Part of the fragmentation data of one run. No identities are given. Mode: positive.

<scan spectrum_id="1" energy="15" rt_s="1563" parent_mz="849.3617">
<mz>74.878 832.296 554.892 268.743 119.142 526.746 121.047 806.268 731.194 599.601 303.976 499.231 512.000 570.212 629.090 610.763 831.292 551.034 834.282 489.684 530.933 113.965 593.069 281.053 535.479 747.944 832.623 135.064</mz>
<rel>999 469 415 377 360 338 330 323 307 284 277 277 254 254 254 238 226 207 207 200 200 192 192 184 177 177 177 177</rel>
</scan>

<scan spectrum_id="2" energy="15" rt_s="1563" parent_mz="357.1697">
<mz>91.055 268.295 268.301 192.982 118.994 217.213 180.033 315.958 298.937 317.985 179.036 246.259 249.901 256.226 114.105 138.860 277.263 174.161 309.901 312.950 218.866 268.977 232.880</mz>
<rel>999 977 900 196 189 183 170 170 150 144 137 137 137 137 131 131 131 124 118 111 104 98 91</rel>
</scan>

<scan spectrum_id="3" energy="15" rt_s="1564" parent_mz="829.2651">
<mz>829.262 806.328 100.112 766.561 449.481 710.859 390.026 529.930 651.520 821.071 711.145 446.958 134.050 813.985 374.982 794.574 807.854 423.773 552.879 789.840 418.033 265.138 467.006 549.328 377.002 581.864 608.594 285.007</mz>
<rel>999 397 313 203 168 168 159 150 128 128 119 110 102 102 97 97 97 93 88 88 84 79 79 79 75 75 71 66</rel>
</scan>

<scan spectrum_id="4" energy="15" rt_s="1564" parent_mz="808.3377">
<mz>653.207 375.002 773.295 415.035 654.207 413.017 774.292 298.971 416.032 451.035 375.999 376.009 656.203 161.080 372.990 376.998 655.204 493.076 535.119 415.017 611.157 774.310 135.064 417.039 775.307 612.161 493.088 495.082</mz>
<rel>999 798 667 511 492 452 431 368 328 310 268 264 249 233 225 223 202 195 170 159 159 157 155 146 141 138 138 135</rel>
</scan>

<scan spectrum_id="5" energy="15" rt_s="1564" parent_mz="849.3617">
<mz>833.267 202.069 550.773 816.221 551.028 495.567 838.131 87.045 646.377 818.055 579.116 817.838 714.188 611.080 683.637 384.951 772.032 815.767 423.342 434.968 435.966 490.019 534.990 689.100 490.999 592.218 372.910 552.038</mz>
<rel>999 349 313 270 221 208 208 196 165 159 141 141 135 129 129 123 123 123 116 116 116 116 116 116 110 104 98 98</rel>
</scan>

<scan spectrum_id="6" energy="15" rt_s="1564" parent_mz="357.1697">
<mz>268.298 91.054 254.964 314.995 342.960 207.118 256.940 92.059 238.949 269.305 252.986 135.066 300.983 328.944 179.031 221.173 268.016 315.177 320.132</mz>
<rel>999 316 176 153 147 121 93 86 80 77 64 61 54 54 51 48 48 48 48</rel>
</scan>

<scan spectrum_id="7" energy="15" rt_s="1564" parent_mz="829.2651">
<mz>829.276 829.259 129.862 621.297 756.317 743.435 615.406 654.202 453.026 266.141 495.079 537.097 379.002 420.391 775.306 376.005 811.435 452.035 613.161 775.099</mz>
<rel>999 703 137 131 82 78 72 72 62 59 59 59 56 56 56 52 52 49 46 46</rel>
</scan>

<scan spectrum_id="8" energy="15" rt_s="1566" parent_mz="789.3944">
<mz>654.217 594.698 776.305 223.090 494.069 291.249 611.156 197.076 654.195 135.060 434.245 655.204 470.730 136.065 488.328 644.317 374.999 375.009 506.222 265.132 145.044 417.064 612.512 417.024 604.242 679.287 402.009 771.100</mz>
<rel>999 828 776 749 736 710 644 618 618 513 486 486 473 460 434 434 413 413 408 394 392 381 381 342 342 315 302 302</rel>
</scan>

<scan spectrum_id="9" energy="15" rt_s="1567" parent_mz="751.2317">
<mz>751.236 357.066 240.005 477.160 242.003 716.331 239.002 536.254 200.240 241.005 416.158 367.109 374.073 476.147 243.005 734.257 738.553 408.065 715.337 333.329 475.136 594.244 647.180 358.079 359.076 180.998 303.016 539.234</mz>
<rel>999 462 411 387 376 281 212 205 201 174 156 152 152 152 148 148 144 121 114 102 102 102 102 93 91 87 87 87</rel>
</scan>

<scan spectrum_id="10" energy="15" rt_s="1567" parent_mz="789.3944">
<mz>573.846 375.004 161.075 654.192 438.805 417.044 377.003 653.196 393.743 544.000 482.657 655.211 161.081 416.029 298.975 551.124 773.325 702.826 376.991 413.016 494.086 223.091 373.981 403.305 612.157 159.063 452.035 477.224</mz>
<rel>999 805 717 555 513 500 457 448 416 402 389 389 355 347 333 319 319 305 291 291 278 264 264 264 264 250 250 236</rel>
</scan>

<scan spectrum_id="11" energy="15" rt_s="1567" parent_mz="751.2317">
<mz>751.237 241.002 359.080 715.332 716.344 566.952 239.002 477.163 385.196 358.091 751.221 315.022 243.155 359.096 315.014 596.232 540.267 727.115 255.995 536.248 300.083 342.081 693.199 254.976 476.157 316.020 331.028 595.231</mz>
<rel>999 978 827 806 698 655 623 623 569 559 559 539 419 398 376 376 354 354 333 333 311 311 301 290 284 279 279 279</rel>
</scan>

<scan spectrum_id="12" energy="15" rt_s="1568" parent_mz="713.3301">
<mz>239.004 313.019 355.069 357.083 240.003 356.068 475.160 353.047 695.182 315.037 241.000 236.992 357.058 594.235 435.769 315.020 315.030 358.083 537.621 314.022 367.104 342.358 674.607 647.304 414.857 81.872 287.019 278.737</mz>
<rel>999 590 540 491 313 273 216 190 179 158 126 116 110 107 105 100 93 72 72 64 63 63 63 61 59 58 57 53</rel>
</scan>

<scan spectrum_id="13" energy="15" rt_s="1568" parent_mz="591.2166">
<mz>405.174 55.011 499.748 352.030 406.306 554.249 58.976 553.798 499.944 165.038 591.223 547.385 558.821 577.460 475.338 384.328 87.116 255.000 261.157 368.406 533.940 365.191</mz>
<rel>999 738 722 661 584 553 507 507 415 400 375 369 323 307 292 277 255 246 230 230 230 215</rel>
</scan>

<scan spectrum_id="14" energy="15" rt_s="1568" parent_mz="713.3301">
<mz>239.004 313.018 355.068 357.079 356.067 315.033 241.002 593.238 240.002 431.098 314.019 357.064 478.153 328.085 316.037 252.986 239.997 358.083 475.152 477.157 389.050 475.164 316.020 532.495 240.011 695.196 354.056 596.229</mz>
<rel>999 464 360 286 237 138 131 118 109 102 99 97 69 64 63 57 55 55 54 54 51 49 49 46 45 43 42 41</rel>
</scan>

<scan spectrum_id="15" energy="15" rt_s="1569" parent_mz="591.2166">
<mz>591.215 366.054 389.848 243.080 355.069 393.951 223.168 550.852 394.957 255.228 310.305 340.768</mz>
<rel>999 658 449 395 362 296 241 230 197 175 175 175</rel>
</scan>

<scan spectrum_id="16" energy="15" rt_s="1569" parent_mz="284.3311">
<mz>284.330 213.972 192.981 260.096 167.125 170.891 117.930 151.021 180.020 62.984 252.948 109.009 274.083 52.987 103.866 117.089 203.897 238.965 105.070 166.925 214.989 183.137 255.007 269.305 89.094 268.979 107.082 139.957</mz>
<rel>999 134 84 65 60 45 42 37 33 28 27 27 27 26 26 25 25 25 24 24 23 23 22 20 20 20 19 19</rel>
</scan>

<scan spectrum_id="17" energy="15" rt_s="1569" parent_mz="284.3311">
<mz>284.331 252.946 253.011 133.014 253.244 270.019 225.990 268.979 254.961 178.136 210.969 255.958 269.016 192.985 196.941 224.917 253.018 164.951 193.984 222.971 254.018 195.025 211.987 228.890</mz>
<rel>999 72 37 36 36 36 34 33 32 27 24 21 21 20 19 19 18 17 17 17 17 16 16 16</rel>
</scan>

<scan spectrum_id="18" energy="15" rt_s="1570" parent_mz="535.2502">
<mz>255.032 179.001 253.016 297.079 256.033 180.000 254.015 298.081 180.999 194.996 192.979 180.004 257.029 271.028 176.983 257.038 255.010 299.077 295.062 197.014 59.019 251.130 112.038 258.028 454.436 195.997 171.138 197.802</mz>
<rel>999 968 815 269 267 193 184 139 109 109 105 105 97 91 52 47 44 41 35 31 27 24 22 22 21 21 20 20</rel>
</scan>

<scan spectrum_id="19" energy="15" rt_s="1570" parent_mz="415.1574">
<mz>167.938 101.122 375.087 399.111 363.958 165.041 374.980 252.977 317.026 121.064 191.115</mz>
<rel>999 625 518 481 351 333 314 278 278 259 259</rel>
</scan>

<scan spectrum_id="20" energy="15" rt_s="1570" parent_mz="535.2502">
<mz>255.032 179.001 253.016 180.001 254.017 257.030 256.033 297.079 194.998 180.997 192.981 273.041 415.156 271.025 298.083 373.108 295.062 299.076 281.048 177.988</mz>
<rel>999 951 680 174 172 168 166 165 130 102 89 57 48 46 44 38 27 26 25 21</rel>
</scan>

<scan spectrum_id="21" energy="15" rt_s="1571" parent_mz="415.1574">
<mz>295.195 342.959 206.932 91.052 401.868 135.003 357.952 254.986 89.058 92.057 331.990 357.772 373.986 374.965 149.020 376.004</mz>
<rel>999 891 836 648 621 594 567 540 486 432 432 432 432 432 405 378</rel>
</scan>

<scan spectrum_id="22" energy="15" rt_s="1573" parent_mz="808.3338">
<mz>375.001 653.203 415.033 654.205 413.017 376.002 298.971 376.998 773.293 372.988 414.018 223.094 611.156 416.032 493.087 774.302 452.038 451.033 535.121 495.081 655.198 494.081 145.048 655.209 654.220 775.296 161.078 656.194</mz>
<rel>999 729 601 593 372 291 278 268 243 216 206 205 200 188 178 177 172 149 145 139 128 127 118 116 114 110 107 104</rel>
</scan>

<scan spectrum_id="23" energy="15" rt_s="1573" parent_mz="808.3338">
<mz>653.205 375.001 413.018 774.301 773.293 415.034 654.208 223.093 377.002 376.001 773.307 493.079 451.030 491.065 775.296 416.030 161.076 655.203 415.027 776.293 417.033 416.039 612.163 311.662 375.995 654.196 533.105 162.079</mz>
<rel>999 974 533 511 478 456 445 411 397 313 298 270 267 257 250 229 212 198 190 187 161 143 141 134 133 127 119 115</rel>
</scan>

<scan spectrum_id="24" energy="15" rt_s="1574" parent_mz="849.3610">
<mz>475.004 593.070 436.404 757.941 770.095 397.395 607.010 369.141 512.038 829.440 496.198 313.676 782.507 397.678 154.131 135.066 58.982 410.489 447.662 151.005 307.909 695.472 796.298 831.598 627.938 145.059 299.008 314.298</mz>
<rel>999 882 848 756 730 704 691 665 652 652 626 613 613 587 586 573 560 548 534 521 521 521 508 495 482 469 469 469</rel>
</scan>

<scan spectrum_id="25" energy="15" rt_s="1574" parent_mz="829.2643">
<mz>829.263 556.747 283.269 757.016 771.445 670.963 691.087 229.931 163.115 531.401 253.170 632.152 717.272 711.273 724.458 656.202 565.441 666.036 392.993 600.227 776.349 177.958 455.031 588.791 678.351 751.049 419.182 776.278</mz>
<rel>999 167 139 139 136 127 118 115 112 103 94 94 88 85 85 82 76 76 73 73 73 70 70 70 70 70 67 67</rel>
</scan>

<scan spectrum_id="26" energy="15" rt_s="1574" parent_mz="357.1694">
<mz>268.301 91.055 196.951 192.038 260.234 233.145 269.303 344.175 179.036 315.948 116.056 340.981 238.911 343.953 137.009 239.028 340.938 333.028 109.029 303.209 302.936 258.054 340.228 340.417 346.854 342.963 342.955 71.897</mz>
<rel>999 509 220 196 196 191 175 163 159 130 118 118 110 102 98 98 98 94 86 81 81 77 77 77 73 72 66 65</rel>
</scan>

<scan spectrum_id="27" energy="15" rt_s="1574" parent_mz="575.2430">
<mz>575.247 370.273 491.032 259.033 439.119 563.090 527.439 443.192 499.407 482.535 255.034 413.025 571.031 412.982 419.106 564.916 320.809 473.095 318.281 395.876 220.215</mz>
<rel>999 215 125 102 90 87 85 78 78 73 68 61 61 52 50 45 42 40 38 38 35</rel>
</scan>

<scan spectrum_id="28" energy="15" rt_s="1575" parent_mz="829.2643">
<mz>829.264 484.795 658.270 759.416 89.062 344.972 671.289 775.301 388.983 584.377 649.296 313.174 376.761 515.739 64.082 505.425 560.766 713.336 655.208</mz>
<rel>999 187 178 146 132 118 114 105 96 91 87 82 82 77 73 73 73 73 64</rel>
</scan>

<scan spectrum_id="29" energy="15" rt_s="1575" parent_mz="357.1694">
<mz>268.301 91.054 294.828 119.088 255.267 179.053 296.918 299.025 316.992 291.326 316.031 58.066 148.185 312.955 88.022 203.944 271.213 193.048 269.304 314.938 317.031 268.981</mz>
<rel>999 540 169 112 108 97 94 76 76 68 65 64 64 61 60 58 58 54 54 54 54 50</rel>
</scan>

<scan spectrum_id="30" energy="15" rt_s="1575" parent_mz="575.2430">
<mz>575.244 527.948 179.003 414.920 444.501 541.318 325.228 445.406 535.322 69.939 355.227 171.109 259.038 281.053</mz>
<rel>999 74 63 50 50 48 46 46 42 35 35 33 33 31</rel>
</scan>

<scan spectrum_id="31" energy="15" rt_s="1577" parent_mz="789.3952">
<mz>415.031 161.075 451.039 372.981 653.214 375.001 654.208 493.071 376.001 162.081 686.556 377.007 533.108 774.298 391.353 223.089 267.153 414.021 75.039 519.922 713.210 729.711 674.146 314.961 223.095 237.124 87.120 298.971</mz>
<rel>999 715 617 555 542 534 475 469 456 444 432 407 395 370 358 356 345 345 321 321 308 308 296 296 284 284 271 271</rel>
</scan>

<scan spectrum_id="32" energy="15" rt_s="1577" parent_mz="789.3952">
<mz>415.037 374.994 653.199 493.082 725.002 526.370 121.048 774.320 376.006 299.972 687.673 197.083 468.017 145.044 416.027 414.012 415.024 183.063 611.146 773.293 520.585 609.937 375.998 223.153 312.950 773.148 774.292 635.331</mz>
<rel>999 925 483 422 395 368 350 344 341 332 305 296 296 269 269 260 251 233 233 233 224 224 215 206 189 189 189 180</rel>
</scan>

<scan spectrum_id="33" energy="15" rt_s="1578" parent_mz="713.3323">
<mz>239.003 355.064 357.081 313.020 315.031 356.066 240.004 241.004 594.249 353.051 593.237 475.162 398.739 426.201 476.160 696.234 315.014 473.146 163.950 317.034 150.994 356.713 354.045 358.086 315.041 314.022 310.268 57.060</mz>
<rel>999 559 398 362 249 233 188 150 137 124 112 110 106 101 92 91 86 84 83 81 73 73 69 68 67 65 59 57</rel>
</scan>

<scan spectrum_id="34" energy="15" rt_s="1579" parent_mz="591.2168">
<mz>591.211 591.222 321.076 51.967 551.988 434.364 330.997 407.337 552.607 470.697 540.085 517.466 213.166 533.992</mz>
<rel>999 971 669 634 580 510 493 493 405 370 370 317 314 246</rel>
</scan>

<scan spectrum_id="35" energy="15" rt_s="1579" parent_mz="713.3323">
<mz>239.003 313.019 355.066 357.082 356.066 315.037 240.004 475.159 316.035 241.000 353.049 254.999 314.023 315.015 593.237 358.076 431.095 267.948 253.976 551.499 374.075 240.993 316.020 595.236 332.828 252.980 253.016 248.991</mz>
<rel>999 645 623 363 289 277 235 219 185 185 152 107 107 98 96 76 73 72 62 56 55 55 43 40 36 34 33 32</rel>
</scan>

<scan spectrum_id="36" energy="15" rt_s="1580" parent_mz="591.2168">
<mz>591.216 315.001 533.061 550.316 323.376 332.156 513.131 546.082 481.682 558.240 55.042 355.065 431.102 352.363</mz>
<rel>999 403 321 288 280 255 239 239 231 214 206 165 140 124</rel>
</scan>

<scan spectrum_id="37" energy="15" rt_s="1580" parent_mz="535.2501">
<mz>255.032 179.001 253.016 180.001 256.033 297.077 254.018 180.998 194.995 297.083 257.031 298.080 255.012 192.980 176.985 373.106 415.152 273.047 299.087 359.757 257.025 299.080 273.026 374.111 135.031 195.993 239.004</mz>
<rel>999 957 659 250 224 192 175 132 131 105 93 87 69 65 43 40 40 34 29 27 27 26 25 24 23 23 22</rel>
</scan>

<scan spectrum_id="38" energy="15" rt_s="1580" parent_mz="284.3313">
<mz>284.331 253.015 209.046 254.015 177.987 268.979 162.931 236.952 265.247 146.045 212.206 178.997 193.975 206.144 224.916 89.985 191.133 237.750 243.914 194.998 239.005 196.937 238.930 267.999 176.984 268.123 69.045 253.947</mz>
<rel>999 120 31 27 26 25 24 22 21 16 16 16 16 14 14 13 13 13 13 13 12 11 11 11 11 11 10 10</rel>
</scan>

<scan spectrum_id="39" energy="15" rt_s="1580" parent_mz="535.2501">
<mz>255.032 179.001 253.017 297.079 256.033 180.001 254.017 180.998 194.995 257.030 298.080 192.979 271.029 176.985 238.999 299.083 210.991 295.066 331.067 416.157 195.997 180.982 273.044</mz>
<rel>999 916 581 246 220 209 185 120 119 113 106 72 44 34 30 30 29 26 26 22 21 20 20</rel>
</scan>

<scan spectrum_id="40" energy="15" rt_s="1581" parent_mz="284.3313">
<mz>284.330 192.981 238.949 253.012 255.967 164.952 121.990 210.991 133.010 241.173 268.975 270.882 254.014 211.991 206.993 194.976 224.980 254.020 195.062 229.083 178.999 162.971 212.973 274.059</mz>
<rel>999 62 24 24 22 21 20 19 18 18 18 18 17 16 15 14 14 14 13 12 11 10 10 10</rel>
</scan>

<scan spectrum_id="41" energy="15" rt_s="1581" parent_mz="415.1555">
<mz>253.125 80.087 410.444 66.022 104.001 344.932 97.054 144.106 411.123 297.280 407.498 409.758 316.084 393.434 74.098 175.038 225.910 355.907 129.147 372.982 149.075 117.983 274.846 339.797 157.906 192.243 195.017 146.813</mz>
<rel>999 589 547 536 505 505 494 473 421 410 410 410 400 379 337 326 326 326 315 315 314 294 294 294 284 273 273 263</rel>
</scan>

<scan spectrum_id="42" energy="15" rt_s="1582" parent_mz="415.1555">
<mz>373.917 119.083 149.020 333.977 372.919 123.057 110.037 278.009 330.992 397.986 328.940 413.138 222.117 253.017 155.082 373.065 265.976 326.969 116.062 391.926 372.911</mz>
<rel>999 774 774 599 566 549 524 524 524 524 500 500 475 475 450 400 375 375 350 350 314</rel>
</scan>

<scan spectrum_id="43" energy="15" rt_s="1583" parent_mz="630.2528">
<mz>315.000 294.994 315.997 355.031 295.997 330.995 312.983 255.962 475.122 316.998 331.991 254.968 357.043 595.208 477.127 238.967 357.026 358.040 613.219 321.005 254.961 256.954 391.029 595.223 596.222 373.042 356.026 373.033</mz>
<rel>999 564 448 350 303 301 264 259 253 204 156 143 142 125 118 116 108 100 99 97 88 87 86 83 82 78 77 72</rel>
</scan>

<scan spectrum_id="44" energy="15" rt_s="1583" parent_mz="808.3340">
<mz>375.002 653.204 415.034 774.299 416.035 654.207 413.018 773.297 775.298 298.968 655.201 493.070 451.030 372.983 535.129 223.094 417.033 375.998 534.112 611.159 493.084 494.077 375.387 161.076 414.014 161.080 414.025 444.173</mz>
<rel>999 835 615 432 357 340 305 270 235 217 193 174 168 160 141 134 132 128 125 117 114 113 107 107 104 98 93 91</rel>
</scan>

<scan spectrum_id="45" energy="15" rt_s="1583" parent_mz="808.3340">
<mz>653.204 375.000 415.034 654.206 493.073 413.017 376.000 223.093 451.036 655.209 416.036 376.997 161.077 773.294 298.970 376.009 452.034 491.066 611.161 533.111 536.122 774.292 774.310 415.017 775.301 145.047 372.982 265.141</mz>
<rel>999 887 701 641 373 364 351 336 308 301 298 211 202 199 190 184 181 154 149 146 141 133 129 128 126 113 113 106</rel>
</scan>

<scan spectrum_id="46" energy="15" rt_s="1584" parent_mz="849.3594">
<mz>518.456 465.305 681.320 766.529 146.835 663.654 159.988 196.008 696.976 416.865 413.306 183.067 747.072 544.422 356.741 87.927 195.248 223.952 250.926 509.316 799.938 805.656 373.997 847.527 437.400 808.335 498.396 586.948</mz>
<rel>999 959 815 802 789 763 723 723 697 684 670 618 618 605 592 552 552 552 552 539 539 539 513 513 500 500 486 486</rel>
</scan>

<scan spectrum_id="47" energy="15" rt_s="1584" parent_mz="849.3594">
<mz>836.165 620.389 820.001 592.011 121.046 395.722 283.167 832.277 552.033 611.086 791.137 413.133 695.900 643.540 372.921 164.099 370.000 802.428 561.682 136.060 628.341 416.992 446.968 832.823 64.891 76.010 404.334 519.407</mz>
<rel>999 980 829 792 773 773 754 716 698 670 659 641 641 622 615 584 565 565 547 528 509 490 490 490 481 471 471 471</rel>
</scan>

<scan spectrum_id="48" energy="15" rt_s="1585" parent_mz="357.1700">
<mz>268.299 229.022 208.037 291.698 268.305 281.852 73.036 329.004 269.298 61.939 294.169 218.112 312.943 152.066 154.190 148.872 325.789 195.836 250.237 214.950 102.861 91.054 113.139 194.980 315.996 119.085 215.748 252.795</mz>
<rel>999 504 361 309 277 276 252 252 246 242 224 219 214 205 205 200 185 176 171 162 161 158 157 157 157 155 152 147</rel>
</scan>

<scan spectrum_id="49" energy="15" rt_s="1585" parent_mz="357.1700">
<mz>268.300 145.963 91.058 237.950 257.296 314.951 245.862 314.967 266.811 53.061 300.316 315.013 240.266 256.073 321.848 203.841 212.981 136.111 316.993 269.302 271.222 307.335 256.259 342.969 350.292</mz>
<rel>999 369 224 145 101 101 98 95 92 92 89 89 83 83 71 65 58 55 55 49 49 46 43 43 43</rel>
</scan>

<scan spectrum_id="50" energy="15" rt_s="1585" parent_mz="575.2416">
<mz>575.245 241.271 359.257 369.332 476.957 335.669 530.469 154.130 391.974 431.309 80.993 286.906 300.101 394.265 351.090 567.426 73.020 80.999 415.014 510.148 299.075 544.495 353.184 441.232 134.133 247.235 287.146 188.018</mz>
<rel>999 206 116 104 101 96 96 92 92 90 85 84 80 78 75 72 70 68 65 65 63 63 61 61 58 58 56 55</rel>
</scan>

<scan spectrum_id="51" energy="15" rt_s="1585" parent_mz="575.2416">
<mz>575.245 345.694 466.157 219.958 464.568 555.695 550.629 562.202 551.982 479.386 428.298 493.058 473.172 113.022 339.326 360.035 552.934 180.998 241.089 557.421 297.277 398.410 256.040 294.360 301.069 250.086 291.160 427.376</mz>
<rel>999 116 89 73 49 48 42 42 38 37 33 33 32 32 28 27 27 26 26 26 24 24 23 23 22 21 21 21</rel>
</scan>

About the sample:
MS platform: Waters SYNAPT G2-S
